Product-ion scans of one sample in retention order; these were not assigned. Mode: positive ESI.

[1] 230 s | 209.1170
# >30%
209.120
# 10-30%
153.054; 139.038
# <10%
166.094; 81.033; 150.067; 80.947; 171.032

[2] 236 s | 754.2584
# >30%
584.261; 299.135; 300.141
# 10-30%
585.268; 450.114; 286.129; 438.108; 468.120; 685.286; 211.086; 521.117
# <10%
204.063; 231.115; 314.096; 666.927; 565.816; 224.101; 736.286; 451.120; 564.105; 610.915; 209.105; 216.929; 525.255; 590.855; 419.019; 469.144; 512.973

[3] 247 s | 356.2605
# >30%
203.173; 215.174; 149.131; 221.150; 247.166; 275.203; 225.150; 298.975; 95.086; 191.142; 340.236; 155.065; 163.148; 201.163; 217.159; 161.134; 339.238; 235.160; 339.205; 147.119; 231.206; 311.241; 185.126; 189.165; 177.169; 331.302; 81.069; 121.101

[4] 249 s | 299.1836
# >30%
299.182
# 10-30%
253.177
# <10%
279.229; 105.071; 109.099; 238.190; 229.142; 254.114; 252.270

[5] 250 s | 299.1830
# >30%
299.184
# 10-30%
282.275
# <10%
141.121; 115.075; 297.257; 254.179; 186.959; 253.178; 292.837; 257.248

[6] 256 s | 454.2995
# >30%
313.276
# 10-30%
314.279
# <10%
417.105; 125.091; 415.282; 199.002; 381.292; 315.262; 270.919; 275.134; 395.018; 219.000; 283.282; 332.212; 428.944; 301.175; 411.199; 452.413; 451.296; 387.792; 417.297

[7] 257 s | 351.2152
# >30%
351.220
# 10-30%
335.153; 147.082; 333.270
# <10%
263.197; 250.912; 230.980; 349.312; 277.183; 314.200; 307.152; 331.297; 349.247

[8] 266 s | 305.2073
# >30%
305.209
# <10%
303.306; 303.264; 99.044; 273.097; 243.181

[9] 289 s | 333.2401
# >30%
333.239
# 10-30%
119.083
# <10%
227.119; 162.900; 273.180; 269.109

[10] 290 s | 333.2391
# >30%
333.239
# 10-30%
119.084; 241.270; 317.286
# <10%
116.062; 212.234; 258.865; 249.255; 163.102; 245.848; 271.176; 282.998; 237.185; 213.233; 331.263; 253.041

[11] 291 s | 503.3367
# >30%
503.336
# 10-30%
283.192; 501.324; 284.188; 489.356; 225.104
# <10%
501.394; 441.224; 243.195; 434.930; 315.187; 164.860; 413.304; 483.310; 279.232; 177.055; 187.137; 467.276; 227.054; 245.136; 354.172; 487.338; 337.236; 243.135; 402.343; 334.751; 383.797; 423.204

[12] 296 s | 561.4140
# >30%
559.395
# 10-30%
263.124; 269.143; 275.872; 281.135; 503.186; 296.228; 558.460; 559.332; 350.310; 341.101; 543.438; 240.041; 532.182; 281.299; 545.394
# <10%
388.833; 454.293; 503.276; 439.727; 523.232; 149.096; 282.137; 282.272; 298.100; 339.219; 545.323; 548.281

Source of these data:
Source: Homo sapiens
Acquired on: maXis
Preparation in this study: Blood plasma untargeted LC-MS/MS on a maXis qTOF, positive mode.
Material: blood plasma
Method: LC-MS/MS positive mode maXis
Treatment: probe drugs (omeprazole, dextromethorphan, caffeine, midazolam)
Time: 060 min after dosing
Clinical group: after antibiotics
Title: INN - Drug Metabolism Blood
